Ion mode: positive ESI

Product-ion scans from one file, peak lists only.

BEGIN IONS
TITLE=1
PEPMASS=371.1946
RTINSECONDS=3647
283.1314 100
371.1946 73
END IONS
